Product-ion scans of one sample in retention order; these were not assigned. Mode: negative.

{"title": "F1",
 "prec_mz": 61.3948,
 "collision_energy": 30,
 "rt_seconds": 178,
 "mz": [61.3950,61.8519,61.5781],
 "intensity": [1.00,0.77,0.27]}

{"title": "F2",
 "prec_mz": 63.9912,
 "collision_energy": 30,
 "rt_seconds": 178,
 "mz": [63.9913],
 "intensity": [1.00]}

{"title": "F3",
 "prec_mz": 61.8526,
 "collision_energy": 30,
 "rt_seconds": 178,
 "mz": [61.9870],
 "intensity": [1.00]}

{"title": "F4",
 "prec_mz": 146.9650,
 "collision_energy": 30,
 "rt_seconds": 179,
 "mz": [61.9871],
 "intensity": [1.00]}

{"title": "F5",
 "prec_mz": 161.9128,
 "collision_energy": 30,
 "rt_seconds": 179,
 "mz": [115.9196,161.9128,61.9870],
 "intensity": [1.00,0.30,0.05]}

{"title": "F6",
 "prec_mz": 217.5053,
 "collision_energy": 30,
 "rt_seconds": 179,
 "mz": [97.5828,109.3994,57.5980,59.0124],
 "intensity": [1.00,0.90,0.85,0.81]}

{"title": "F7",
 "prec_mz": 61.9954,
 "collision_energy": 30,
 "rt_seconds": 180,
 "mz": [61.9870],
 "intensity": [1.00]}

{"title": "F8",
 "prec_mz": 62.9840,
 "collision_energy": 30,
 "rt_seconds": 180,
 "mz": [62.9841,62.9911],
 "intensity": [1.00,0.31]}

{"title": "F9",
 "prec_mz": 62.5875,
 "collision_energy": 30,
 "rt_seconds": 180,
 "mz": [61.9869,62.9839,62.9910],
 "intensity": [1.00,0.03,0.01]}

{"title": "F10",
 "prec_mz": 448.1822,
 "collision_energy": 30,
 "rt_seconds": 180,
 "mz": [61.9870],
 "intensity": [1.00]}

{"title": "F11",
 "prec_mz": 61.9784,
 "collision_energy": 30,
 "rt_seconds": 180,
 "mz": [61.9870],
 "intensity": [1.00]}

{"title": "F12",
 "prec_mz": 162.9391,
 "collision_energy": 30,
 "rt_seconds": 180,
 "mz": [61.9870,116.9197],
 "intensity": [1.00,0.10]}

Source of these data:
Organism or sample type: Arabidopsis thaliana
MS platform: Thermo Q Exactive HF hybrid Orbitrap
Preparation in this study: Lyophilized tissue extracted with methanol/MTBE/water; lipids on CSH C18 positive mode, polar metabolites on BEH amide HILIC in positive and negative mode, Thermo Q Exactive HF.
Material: plant tissue
Method: HILIC amide, negative mode
Data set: Arabidopsis Nit1 knockout metabolomics
